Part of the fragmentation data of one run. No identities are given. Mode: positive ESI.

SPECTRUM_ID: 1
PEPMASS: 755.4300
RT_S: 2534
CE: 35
#Peak m/z | norm. int.
355.345 | 17
454.320 | 42
507.375 | 14
508.386 | 13
525.421 | 101
585.370 | 636
596.504 | 16
606.431 | 28
607.440 | 27
624.402 | 1000
737.404 | 98
$$$$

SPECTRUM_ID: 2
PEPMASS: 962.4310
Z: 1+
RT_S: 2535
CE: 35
#Peak m/z | norm. int.
443.187 | 23
528.410 | 23
657.425 | 28
675.499 | 30
702.461 | 64
771.559 | 31
788.514 | 1000
831.426 | 79
849.432 | 88
902.508 | 10
944.427 | 63
$$$$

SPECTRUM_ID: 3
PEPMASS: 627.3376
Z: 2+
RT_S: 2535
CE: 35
#Peak m/z | norm. int.
213.048 | 53
331.214 | 94
376.134 | 88
439.808 | 53
502.335 | 30
521.395 | 813
592.360 | 79
617.457 | 23
634.536 | 41
781.419 | 21
878.500 | 1000
879.624 | 144
1041.556 | 139
1042.568 | 27
$$$$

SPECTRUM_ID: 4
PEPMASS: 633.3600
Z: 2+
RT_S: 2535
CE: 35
#Peak m/z | norm. int.
405.285 | 557
417.262 | 201
470.555 | 221
474.279 | 385
478.304 | 245
502.311 | 1000
520.292 | 657
573.435 | 288
615.424 | 215
769.531 | 343
826.572 | 373
830.584 | 251
1131.647 | 659
1132.705 | 385
$$$$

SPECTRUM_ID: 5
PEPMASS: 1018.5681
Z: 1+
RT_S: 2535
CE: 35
#Peak m/z | norm. int.
645.501 | 102
662.490 | 724
663.493 | 352
680.492 | 83
836.549 | 87
853.567 | 460
854.572 | 196
870.947 | 82
871.616 | 1000
872.600 | 471
984.525 | 100
1000.643 | 161
1001.626 | 740
1002.639 | 322
$$$$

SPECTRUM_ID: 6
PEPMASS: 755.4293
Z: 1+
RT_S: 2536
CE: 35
#Peak m/z | norm. int.
355.280 | 20
454.286 | 54
507.458 | 11
525.365 | 100
585.391 | 598
596.444 | 15
606.375 | 37
607.487 | 34
624.361 | 1000
737.437 | 83
$$$$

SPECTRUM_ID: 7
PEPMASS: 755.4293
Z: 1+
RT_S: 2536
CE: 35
#Peak m/z | norm. int.
355.194 | 18
454.367 | 32
507.310 | 14
525.354 | 102
526.410 | 16
585.382 | 619
586.389 | 127
596.382 | 19
606.546 | 34
607.414 | 36
624.378 | 1000
625.374 | 199
737.416 | 103
738.515 | 25
$$$$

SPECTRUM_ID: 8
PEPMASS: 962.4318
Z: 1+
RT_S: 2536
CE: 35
#Peak m/z | norm. int.
443.135 | 25
528.325 | 30
573.407 | 10
657.491 | 38
675.519 | 35
702.383 | 69
770.653 | 14
771.622 | 30
788.517 | 1000
803.455 | 11
831.506 | 88
849.496 | 72
943.831 | 22
944.550 | 43
$$$$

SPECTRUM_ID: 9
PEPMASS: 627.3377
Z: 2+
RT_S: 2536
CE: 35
#Peak m/z | norm. int.
213.047 | 55
303.227 | 21
331.171 | 131
376.177 | 99
439.877 | 96
521.425 | 956
561.491 | 23
592.375 | 63
634.489 | 42
781.499 | 23
878.503 | 1000
879.579 | 153
1041.577 | 150
1042.571 | 21
$$$$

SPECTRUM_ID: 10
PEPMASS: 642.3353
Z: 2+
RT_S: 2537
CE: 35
#Peak m/z | norm. int.
502.316 | 338
503.729 | 193
562.582 | 390
567.994 | 212
576.905 | 1000
619.534 | 217
624.400 | 224
722.283 | 176
764.448 | 477
782.450 | 711
877.515 | 292
895.574 | 573
1006.569 | 280
1024.547 | 500
$$$$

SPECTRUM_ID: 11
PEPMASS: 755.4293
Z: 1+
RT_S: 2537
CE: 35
#Peak m/z | norm. int.
355.269 | 13
454.281 | 55
507.312 | 11
508.381 | 12
525.402 | 96
585.378 | 664
596.318 | 14
606.354 | 38
607.440 | 24
624.445 | 1000
737.445 | 96
$$$$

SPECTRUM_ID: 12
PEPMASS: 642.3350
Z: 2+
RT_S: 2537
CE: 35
#Peak m/z | norm. int.
502.254 | 501
512.709 | 243
562.577 | 532
567.899 | 265
576.841 | 1000
619.472 | 300
624.364 | 236
722.357 | 258
764.417 | 583
782.476 | 898
877.442 | 427
895.556 | 766
1006.579 | 381
1024.627 | 815
$$$$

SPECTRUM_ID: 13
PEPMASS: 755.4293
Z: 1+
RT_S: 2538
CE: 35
#Peak m/z | norm. int.
454.294 | 39
508.368 | 13
525.373 | 96
526.372 | 30
585.402 | 661
586.394 | 255
596.470 | 17
606.437 | 24
607.457 | 38
608.539 | 16
624.389 | 1000
625.390 | 400
737.447 | 75
738.431 | 41
$$$$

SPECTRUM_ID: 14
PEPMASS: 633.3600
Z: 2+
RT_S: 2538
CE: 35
#Peak m/z | norm. int.
389.141 | 183
405.298 | 495
470.426 | 209
474.365 | 288
478.234 | 167
502.253 | 1000
520.348 | 519
573.416 | 194
615.313 | 202
739.987 | 200
769.511 | 262
826.549 | 436
1131.667 | 594
1132.651 | 254
$$$$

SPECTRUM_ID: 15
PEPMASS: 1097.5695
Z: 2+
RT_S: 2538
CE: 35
#Peak m/z | norm. int.
873.498 | 215
967.301 | 326
976.069 | 369
976.727 | 166
1059.587 | 299
1080.136 | 169
1303.704 | 929
1304.784 | 382
1466.812 | 930
1467.781 | 452
1951.058 | 1000
1952.043 | 649
1985.253 | 488
1987.473 | 196
$$$$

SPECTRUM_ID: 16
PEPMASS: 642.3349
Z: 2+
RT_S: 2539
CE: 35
#Peak m/z | norm. int.
502.276 | 324
512.899 | 219
562.582 | 398
567.805 | 190
576.968 | 1000
619.585 | 410
624.529 | 207
722.384 | 219
764.466 | 448
782.468 | 656
877.587 | 355
895.566 | 617
1006.626 | 276
1024.565 | 595
$$$$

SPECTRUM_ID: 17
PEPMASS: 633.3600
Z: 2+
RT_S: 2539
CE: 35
#Peak m/z | norm. int.
389.207 | 212
405.265 | 524
474.266 | 333
478.338 | 190
502.351 | 1000
520.331 | 601
573.409 | 270
615.387 | 259
740.082 | 358
769.516 | 256
826.546 | 418
827.587 | 202
1131.731 | 645
1132.723 | 285
$$$$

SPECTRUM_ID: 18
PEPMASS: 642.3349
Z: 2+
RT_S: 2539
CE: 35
#Peak m/z | norm. int.
502.270 | 266
503.735 | 185
562.537 | 260
568.044 | 195
577.030 | 1000
619.626 | 238
764.437 | 358
782.494 | 528
783.554 | 198
877.573 | 334
895.503 | 460
896.565 | 203
1024.567 | 404
1025.667 | 222
$$$$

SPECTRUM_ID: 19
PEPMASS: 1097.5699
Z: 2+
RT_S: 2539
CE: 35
#Peak m/z | norm. int.
873.622 | 176
967.418 | 301
976.253 | 418
1059.571 | 499
1080.221 | 201
1303.703 | 1000
1304.814 | 372
1466.752 | 990
1467.901 | 503
1565.769 | 166
1935.066 | 166
1948.674 | 158
1951.023 | 939
1951.996 | 782
$$$$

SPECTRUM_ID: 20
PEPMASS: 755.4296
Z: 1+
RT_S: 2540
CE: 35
#Peak m/z | norm. int.
355.180 | 14
454.312 | 36
508.417 | 13
525.357 | 114
526.392 | 26
585.372 | 650
586.358 | 210
596.321 | 17
606.489 | 24
607.429 | 37
624.381 | 1000
625.378 | 380
737.395 | 96
738.412 | 49
$$$$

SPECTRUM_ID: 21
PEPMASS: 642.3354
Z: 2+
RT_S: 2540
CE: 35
#Peak m/z | norm. int.
502.260 | 322
503.681 | 212
562.479 | 296
568.033 | 276
577.030 | 1000
624.646 | 307
764.382 | 436
782.487 | 662
783.464 | 247
877.462 | 353
895.557 | 424
1006.508 | 252
1024.593 | 573
1025.605 | 258
$$$$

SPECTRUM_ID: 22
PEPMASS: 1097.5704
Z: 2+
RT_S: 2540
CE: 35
#Peak m/z | norm. int.
873.377 | 140
976.290 | 312
1059.655 | 288
1303.674 | 634
1304.706 | 242
1466.720 | 602
1467.754 | 333
1840.300 | 225
1950.947 | 938
1952.002 | 603
1970.402 | 360
1976.374 | 1000
1989.597 | 141
1999.082 | 151
$$$$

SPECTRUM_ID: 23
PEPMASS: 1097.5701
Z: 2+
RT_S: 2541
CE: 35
#Peak m/z | norm. int.
873.452 | 84
967.224 | 241
976.037 | 262
998.041 | 110
1059.582 | 281
1135.521 | 94
1303.742 | 716
1466.740 | 808
1565.736 | 99
1898.540 | 117
1951.042 | 1000
1956.281 | 209
1990.879 | 226
1993.793 | 178
$$$$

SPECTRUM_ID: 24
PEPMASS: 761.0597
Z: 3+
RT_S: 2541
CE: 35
#Peak m/z | norm. int.
640.505 | 86
662.509 | 84
678.761 | 276
684.657 | 122
708.316 | 77
711.718 | 1000
717.730 | 300
821.481 | 202
822.205 | 209
982.778 | 91
1017.275 | 145
1026.401 | 132
1915.067 | 134
1990.453 | 330
$$$$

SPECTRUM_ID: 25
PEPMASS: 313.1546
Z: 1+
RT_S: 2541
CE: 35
#Peak m/z | norm. int.
102.911 | 39
119.950 | 1000
165.968 | 429
267.178 | 183
295.093 | 76
296.128 | 64
$$$$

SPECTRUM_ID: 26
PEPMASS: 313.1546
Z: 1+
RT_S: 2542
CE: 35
#Peak m/z | norm. int.
102.942 | 26
119.942 | 1000
166.012 | 469
267.113 | 203
295.181 | 68
296.168 | 32
$$$$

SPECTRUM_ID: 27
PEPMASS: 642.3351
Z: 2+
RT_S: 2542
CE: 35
#Peak m/z | norm. int.
502.281 | 292
562.520 | 284
577.032 | 1000
624.669 | 234
722.380 | 199
764.454 | 325
782.481 | 519
783.483 | 196
877.438 | 322
895.529 | 484
896.561 | 188
1006.533 | 180
1024.541 | 431
1025.615 | 267
$$$$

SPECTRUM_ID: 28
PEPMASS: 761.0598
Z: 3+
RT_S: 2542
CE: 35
#Peak m/z | norm. int.
640.488 | 100
662.521 | 91
678.651 | 323
684.611 | 108
702.371 | 113
708.438 | 85
711.643 | 1000
717.699 | 386
748.193 | 99
821.681 | 367
982.750 | 101
1017.686 | 94
1026.703 | 87
1984.193 | 193
$$$$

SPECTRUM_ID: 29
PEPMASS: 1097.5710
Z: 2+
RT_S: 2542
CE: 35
#Peak m/z | norm. int.
873.406 | 173
967.062 | 223
975.971 | 313
1059.536 | 339
1303.765 | 848
1466.729 | 760
1901.601 | 176
1928.187 | 435
1950.982 | 1000
1953.851 | 165
1979.475 | 306
1982.718 | 151
1994.440 | 204
1998.010 | 166
$$$$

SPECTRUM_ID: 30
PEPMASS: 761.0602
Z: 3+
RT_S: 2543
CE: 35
#Peak m/z | norm. int.
640.465 | 119
662.518 | 122
678.582 | 389
684.521 | 130
702.115 | 104
708.209 | 90
711.503 | 1000
717.574 | 320
821.656 | 477
1017.001 | 167
1026.287 | 150
1961.072 | 92
1988.525 | 131
1995.730 | 205
$$$$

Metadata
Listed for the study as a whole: food metagenome, blank sample
Instrument: LTQ-FT (Thermo Fisher Scientific)
Sample: organism: food metagenome; food: Cheeses (processed)
Dataset: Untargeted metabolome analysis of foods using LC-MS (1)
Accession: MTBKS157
